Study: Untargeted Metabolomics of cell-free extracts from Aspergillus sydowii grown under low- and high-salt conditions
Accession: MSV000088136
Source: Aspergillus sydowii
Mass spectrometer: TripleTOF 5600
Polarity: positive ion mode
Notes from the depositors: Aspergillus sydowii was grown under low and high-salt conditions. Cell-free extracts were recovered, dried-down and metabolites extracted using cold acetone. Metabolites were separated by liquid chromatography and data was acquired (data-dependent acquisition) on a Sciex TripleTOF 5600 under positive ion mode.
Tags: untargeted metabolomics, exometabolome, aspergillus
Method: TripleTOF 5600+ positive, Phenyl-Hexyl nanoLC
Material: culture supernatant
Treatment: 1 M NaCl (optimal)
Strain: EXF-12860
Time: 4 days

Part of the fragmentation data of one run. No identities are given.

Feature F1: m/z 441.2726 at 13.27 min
123.1164 [726]
143.0955 [440]
145.0510 [311]
184.1325 [401]
202.0997 [251]
202.1095 [876]
203.1153 [305]
213.1573 [478]
245.1501 [266]
284.1826 [520]
284.6876 [255]
285.1835 [329]
300.1737 [1210]
312.0857 [422]
314.1455 [390]
317.8983 [337]
332.7148 [379]
341.7135 [407]
353.1086 [426]
353.1248 [343]
377.1941 [330]
391.2273 [349]
391.7390 [374]
400.2304 [2632]
400.7338 [718]
405.2325 [393]
423.2376 [349]
441.2677 [10000]

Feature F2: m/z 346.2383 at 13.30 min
81.0703 [1412]
86.0634 [1141]
123.1159 [5996]
124.1199 [1371]
143.0935 [5703]
145.0501 [2952]
184.1333 [1948]
184.1628 [1294]
193.1387 [3535]
202.1042 [10000]
202.1177 [2871]
203.1191 [2338]
206.1383 [1178]
227.1353 [2163]
228.1296 [1920]
245.1456 [4126]
284.1910 [3181]
284.6931 [2769]
285.1819 [8418]
286.1685 [2081]
300.0988 [1652]
305.0651 [1433]
306.6961 [1437]
312.8715 [3989]
327.2274 [2598]
334.7343 [6323]
335.2301 [5708]
346.2345 [8662]

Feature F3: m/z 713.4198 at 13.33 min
123.1171 [133]
159.0654 [134]
166.1585 [146]
202.1065 [73]
216.1235 [2959]
242.1401 [132]
285.1818 [238]
298.2020 [2377]
324.2165 [58]
367.2615 [66]
416.2286 [92]
459.2692 [111]
499.3018 [2444]
525.3177 [90]
538.3353 [68]
581.3789 [230]
713.4215 [10000]

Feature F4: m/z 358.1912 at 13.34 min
123.1174 [1211]
124.1204 [558]
143.0947 [1987]
144.0970 [735]
145.0506 [355]
159.0644 [1582]
160.0700 [465]
176.0938 [310]
184.1336 [463]
202.1076 [2647]
203.1113 [1265]
204.1132 [460]
216.1238 [5121]
217.1270 [2696]
218.1283 [928]
228.1342 [359]
245.1477 [640]
246.1510 [349]
250.1543 [3187]
251.1583 [10000]
264.1653 [520]
292.1994 [310]
324.2165 [654]
325.2231 [651]
326.2205 [431]
341.2446 [437]
342.2411 [425]
343.2499 [313]

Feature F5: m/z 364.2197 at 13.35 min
81.0725 [858]
123.1172 [3789]
143.0952 [3325]
145.0504 [2329]
184.1326 [1583]
190.1222 [936]
193.1389 [992]
202.1077 [10000]
215.1173 [2217]
216.1235 [2222]
227.1364 [1283]
228.1227 [845]
243.1469 [1058]
245.1472 [2869]
250.1514 [1054]
265.1595 [1230]
284.1807 [1505]
285.1893 [1648]
302.2012 [1118]
313.2121 [1243]
315.1659 [1775]
322.1806 [1196]
324.2195 [1157]
327.2371 [1119]
346.1497 [5181]
346.1974 [1528]
360.1646 [2191]
361.1736 [927]

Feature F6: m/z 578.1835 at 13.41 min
173.1190 [986]
183.9894 [426]
201.1184 [622]
226.0046 [893]
229.0515 [604]
253.9934 [433]
270.0456 [584]
273.0375 [603]
273.0586 [521]
286.0407 [1214]
298.0284 [502]
298.0471 [559]
299.0453 [3638]
300.0555 [1006]
314.0360 [1216]
316.0500 [3293]
332.0511 [446]
334.0294 [1289]
334.0670 [589]
334.0890 [487]
341.0427 [1785]
368.0970 [372]
410.0976 [2028]
410.1457 [533]
423.1211 [349]
451.1020 [8789]
542.1489 [10000]
560.1708 [826]

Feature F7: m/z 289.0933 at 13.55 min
67.0536 [114]
71.0867 [235]
81.0766 [111]
84.0800 [145]
85.0597 [128]
95.0854 [158]
99.0471 [706]
123.1146 [552]
129.0663 [119]
143.0943 [576]
145.0501 [4641]
183.0783 [141]
189.0759 [10000]
190.1265 [144]
193.1395 [150]
202.1058 [1664]
203.1028 [198]
216.1226 [834]
227.1380 [629]
243.1593 [252]
245.1485 [327]
245.1619 [163]
248.0110 [164]
256.1520 [111]
271.0894 [401]
271.2010 [458]
284.1862 [469]
289.0942 [3865]

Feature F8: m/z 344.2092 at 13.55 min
57.0750 [144]
121.1001 [163]
123.1156 [525]
133.1038 [336]
136.0620 [2485]
143.0939 [284]
145.0540 [271]
151.1129 [164]
158.0957 [192]
159.0591 [168]
184.1323 [304]
202.1060 [1271]
216.1284 [248]
227.1407 [204]
243.1434 [184]
243.1537 [148]
245.1493 [553]
246.1325 [185]
250.1536 [217]
268.2248 [156]
284.1875 [167]
285.1875 [179]
286.1715 [258]
286.1924 [267]
286.2078 [445]
324.2111 [365]
326.1823 [244]
344.2072 [10000]

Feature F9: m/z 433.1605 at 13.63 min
123.1149 [354]
156.9794 [874]
158.9946 [540]
170.9904 [239]
197.0849 [183]
199.0299 [389]
202.1031 [268]
202.1151 [273]
211.0877 [209]
216.1214 [543]
217.1278 [831]
218.1254 [604]
219.1289 [392]
225.0203 [202]
227.0209 [1608]
243.0315 [344]
244.0365 [193]
245.0309 [7811]
245.1429 [184]
263.0430 [786]
350.9607 [287]
387.1342 [183]
396.9680 [1556]
413.7856 [189]
414.9696 [208]
414.9861 [227]
415.1280 [10000]
415.1894 [189]

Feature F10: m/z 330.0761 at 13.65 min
115.9562 [692]
123.1155 [1367]
143.0944 [1030]
145.0517 [1071]
196.0178 [735]
198.0345 [1979]
202.1076 [3379]
214.0314 [603]
216.1213 [641]
224.0155 [1464]
225.0237 [825]
228.0098 [549]
242.0323 [2194]
243.0314 [2192]
245.1508 [1075]
248.0252 [687]
266.0203 [1378]
270.0612 [810]
272.1923 [560]
284.0417 [4521]
284.0678 [1144]
284.1870 [1199]
288.0635 [3650]
289.0610 [920]
302.0402 [562]
312.1437 [543]
324.2251 [917]
330.0775 [10000]

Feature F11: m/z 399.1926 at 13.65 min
86.0982 [56]
193.0691 [216]
202.1076 [80]
203.1108 [51]
211.0924 [3799]
211.1421 [86]
229.0863 [75]
229.0986 [123]
284.1967 [79]
302.1951 [53]
319.1738 [91]
363.1629 [66]
381.1755 [3787]
399.1866 [10000]

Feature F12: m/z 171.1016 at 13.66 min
55.0579 [1505]
67.0565 [399]
69.0366 [419]
69.0720 [229]
79.0564 [450]
81.0715 [573]
83.0528 [286]
83.0877 [2281]
93.0724 [204]
97.1031 [6709]
101.0980 [119]
107.0876 [1539]
109.1015 [103]
111.0829 [146]
125.0982 [10000]
135.0831 [839]
143.1086 [283]
153.0929 [728]
171.1040 [7046]

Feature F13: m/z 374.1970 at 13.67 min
73.0478 [636]
123.1181 [425]
138.1277 [7002]
140.1079 [768]
143.0933 [673]
170.0616 [519]
184.1347 [517]
190.1250 [617]
201.0535 [663]
202.1069 [2200]
216.1298 [900]
219.0650 [7480]
245.0360 [2130]
259.1457 [1378]
266.9962 [651]
267.9966 [1091]
268.9958 [2566]
269.9972 [4268]
280.1388 [1062]
284.1833 [776]
324.2169 [627]
328.0911 [451]
333.0804 [454]
345.2303 [1443]
356.0691 [718]
356.1893 [845]
358.0696 [10000]
374.1937 [3835]

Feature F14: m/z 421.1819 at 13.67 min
123.1132 [110]
171.1074 [246]
202.1090 [283]
211.1003 [128]
233.0552 [101]
233.0772 [1624]
250.1623 [349]
278.1505 [368]
339.1756 [366]
355.1642 [208]
359.1316 [126]
365.1469 [127]
365.1622 [127]
383.1668 [10000]
401.1784 [8354]
403.1362 [177]
403.1886 [133]

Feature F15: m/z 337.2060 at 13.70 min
123.0808 [909]
123.1176 [4797]
124.1150 [1054]
143.0951 [4639]
145.0483 [1675]
184.1327 [2180]
190.1254 [1718]
202.1077 [10000]
203.1020 [1569]
216.1227 [3098]
227.1382 [1426]
228.1255 [3198]
243.1493 [1425]
245.1433 [1760]
245.1599 [1349]
246.1354 [1205]
250.1536 [1896]
257.1601 [1202]
270.1750 [1247]
279.1616 [939]
284.1916 [2764]
285.1922 [2207]
291.1916 [799]
302.2003 [993]
319.1404 [670]
319.1817 [2075]
324.2266 [674]
327.2031 [677]

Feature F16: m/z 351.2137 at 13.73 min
81.0709 [1407]
123.1168 [3570]
124.1223 [1495]
143.0941 [4796]
145.0476 [2891]
184.1375 [1672]
193.1392 [1712]
202.1102 [10000]
203.1111 [1743]
216.1241 [2203]
227.1417 [2260]
228.1237 [1999]
232.1349 [1961]
243.1389 [2351]
245.1472 [2720]
246.1457 [1212]
258.1148 [1448]
265.1609 [1497]
284.1815 [2340]
284.6847 [1644]
285.1781 [3447]
305.1258 [1606]
315.1867 [1241]
324.2166 [2119]
325.2074 [1327]
333.1725 [2014]
333.2083 [1477]
333.2406 [1409]

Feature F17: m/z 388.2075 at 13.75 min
67.0561 [809]
81.0715 [445]
123.1169 [1370]
133.0824 [285]
143.0939 [1328]
202.1021 [3508]
202.1267 [1053]
243.1518 [1155]
266.9951 [2419]
284.1784 [416]
285.1889 [3127]
321.2035 [443]
355.0700 [10000]
371.1172 [1902]
388.2025 [1459]

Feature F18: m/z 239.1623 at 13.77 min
123.0005 [190]
139.1111 [94]
151.0344 [410]
155.0703 [110]
159.1220 [212]
161.1337 [168]
163.0711 [102]
165.0148 [254]
165.1193 [91]
175.0496 [140]
175.0991 [117]
179.0686 [327]
185.9072 [96]
186.0984 [217]
193.0455 [1580]
195.1340 [123]
197.0658 [99]
197.0790 [412]
197.1038 [99]
197.1354 [471]
202.1049 [126]
203.1773 [126]
221.0461 [589]
221.0754 [131]
221.0883 [310]
221.1112 [468]
221.1562 [549]
239.1603 [10000]

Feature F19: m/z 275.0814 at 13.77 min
123.0784 [1278]
123.1207 [3547]
143.0924 [1412]
145.0502 [1040]
158.9659 [1289]
158.9766 [1452]
160.9847 [3180]
160.9987 [1461]
175.9762 [1146]
187.0350 [3939]
187.0832 [788]
188.0079 [2231]
188.9843 [5322]
190.0113 [4306]
202.1039 [6139]
205.0034 [1649]
206.9939 [829]
229.0207 [2614]
229.0885 [871]
229.1424 [1308]
229.1573 [2222]
229.2145 [2180]
233.9805 [903]
234.0162 [10000]
239.1019 [5343]
257.0743 [2308]
257.1193 [1893]
275.0832 [4180]

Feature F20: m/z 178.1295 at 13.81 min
61.0309 [4048]
62.0348 [1036]
62.0473 [149]
80.9933 [193]
88.0207 [142]
89.0605 [8599]
90.0638 [8613]
116.9617 [315]
117.9736 [110]
129.0357 [115]
131.9884 [349]
132.0516 [451]
132.0905 [174]
135.0803 [206]
136.0799 [148]
137.0521 [356]
143.0932 [91]
144.9555 [168]
150.0251 [535]
150.0548 [170]
159.9752 [128]
160.0512 [392]
160.0738 [96]
160.1183 [480]
163.1073 [372]
169.0522 [99]
172.9709 [200]
178.1304 [10000]

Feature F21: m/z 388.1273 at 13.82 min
73.0481 [698]
81.0695 [245]
123.1098 [604]
123.1200 [302]
143.0928 [1791]
145.0554 [983]
165.0959 [699]
166.1672 [1404]
195.1923 [380]
202.1093 [7354]
216.1146 [1600]
245.1478 [2983]
267.0042 [1779]
285.1888 [1838]
307.1945 [3816]
342.0515 [2517]
342.0698 [1510]
355.0457 [1538]
355.0717 [10000]
355.0936 [1538]

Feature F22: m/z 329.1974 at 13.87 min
81.0740 [490]
123.1157 [1339]
130.0663 [1295]
143.0931 [1075]
145.0474 [1168]
169.1033 [492]
170.1544 [3363]
174.9922 [751]
176.9887 [441]
202.1070 [3363]
203.1094 [607]
216.1255 [974]
227.1384 [642]
229.2155 [717]
243.1479 [553]
245.1517 [1111]
255.1101 [643]
255.1284 [718]
271.2582 [1676]
283.1216 [517]
284.1384 [10000]
284.1892 [678]
285.1911 [480]
301.1728 [452]
309.0962 [499]
311.0951 [417]
311.1610 [960]
311.1884 [501]

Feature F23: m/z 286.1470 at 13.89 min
123.1173 [130]
130.0655 [5488]
131.0678 [1536]
132.0624 [240]
132.0771 [783]
134.0801 [215]
143.0951 [56]
159.0900 [117]
165.8952 [90]
170.0533 [287]
170.0702 [151]
171.0675 [212]
172.0691 [152]
202.0975 [132]
202.1126 [165]
241.1300 [108]
245.1504 [91]
250.1553 [110]
258.1650 [149]
268.1046 [152]
284.1934 [78]
286.1480 [10000]

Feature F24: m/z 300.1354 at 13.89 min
58.0695 [135]
81.0751 [239]
123.1166 [413]
143.0942 [212]
145.0554 [704]
146.0630 [407]
147.0613 [172]
154.0717 [506]
155.0764 [485]
157.0733 [133]
167.0781 [412]
168.0973 [551]
175.0838 [305]
175.0943 [141]
184.1410 [216]
193.1504 [197]
202.1126 [529]
227.1227 [427]
250.1541 [224]
254.1237 [565]
255.1068 [226]
269.0688 [232]
282.0734 [119]
282.1256 [3132]
282.1670 [179]
284.0486 [895]
284.1779 [179]
300.1328 [10000]

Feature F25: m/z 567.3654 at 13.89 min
130.0645 [315]
132.0804 [55]
166.1540 [61]
170.0596 [79]
257.1110 [61]
284.1383 [2416]
284.1819 [213]
285.1828 [123]
411.1642 [69]
413.1888 [110]
413.2074 [88]
485.2883 [1146]
567.3653 [10000]

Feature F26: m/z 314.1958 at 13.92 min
121.0824 [216]
123.1156 [793]
124.0382 [258]
125.0717 [222]
143.0939 [356]
145.0508 [478]
148.0398 [217]
156.0656 [927]
162.0554 [1438]
174.0745 [1121]
184.1327 [211]
202.1068 [1663]
203.1103 [212]
216.1236 [3865]
227.1373 [248]
243.1415 [246]
245.1487 [339]
250.1516 [235]
258.1353 [398]
268.1413 [269]
269.0948 [285]
284.1910 [228]
286.1147 [679]
286.1907 [271]
296.1139 [341]
296.1877 [314]
302.1979 [243]
314.1969 [10000]

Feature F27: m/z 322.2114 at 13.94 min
123.1167 [4023]
124.1181 [1012]
143.0942 [3721]
145.0488 [2089]
158.9720 [867]
175.9733 [1059]
184.1315 [1531]
188.0134 [1170]
188.9880 [1476]
196.1744 [887]
202.1065 [10000]
203.1151 [941]
216.1194 [3965]
228.1345 [956]
234.0152 [3032]
242.1394 [856]
243.1483 [1716]
245.1550 [3188]
246.1575 [864]
247.1483 [909]
250.1598 [1654]
258.1757 [1990]
259.1673 [1418]
271.1733 [1632]
285.1861 [1022]
304.1621 [1776]
304.2008 [864]
322.2092 [8545]

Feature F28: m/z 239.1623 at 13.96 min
57.0724 [160]
109.0999 [190]
121.1049 [167]
123.0015 [235]
123.0809 [202]
133.0847 [175]
147.1162 [147]
151.0367 [782]
161.1277 [154]
165.0179 [389]
169.0504 [236]
177.1225 [182]
181.0939 [163]
185.1369 [165]
192.9801 [211]
193.0452 [1600]
197.0703 [149]
197.0807 [340]
203.0355 [734]
203.1451 [518]
204.0673 [217]
206.0159 [565]
221.0441 [4863]
221.0813 [158]
221.1117 [203]
221.1275 [225]
221.1536 [1082]
239.1611 [10000]

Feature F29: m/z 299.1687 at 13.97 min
81.0715 [323]
116.0713 [2123]
121.1023 [305]
123.1210 [1007]
129.0529 [1241]
133.0635 [688]
135.0778 [815]
143.0921 [586]
147.0597 [290]
154.0767 [467]
156.1016 [1630]
165.0710 [775]
184.1306 [567]
186.9960 [817]
202.1019 [1311]
202.1148 [1061]
203.1134 [349]
216.1337 [351]
239.1173 [369]
243.1443 [372]
257.2646 [804]
267.0193 [693]
271.1259 [492]
281.0516 [1221]
281.0710 [500]
281.1399 [1076]
281.1840 [811]
283.0485 [10000]

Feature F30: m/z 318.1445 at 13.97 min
123.1188 [583]
127.0872 [532]
128.0526 [443]
143.0902 [410]
145.0529 [530]
146.0610 [2202]
156.0872 [8662]
157.0983 [429]
162.0564 [1454]
173.0685 [492]
176.0884 [798]
181.0943 [402]
197.0896 [1680]
202.1097 [1906]
227.1183 [483]
243.1436 [389]
245.1416 [1053]
254.1222 [546]
272.1188 [807]
272.1456 [1396]
284.1248 [577]
290.1435 [1963]
300.0847 [508]
300.1317 [4280]
300.1537 [1047]
301.1412 [480]
301.1845 [424]
318.1434 [10000]
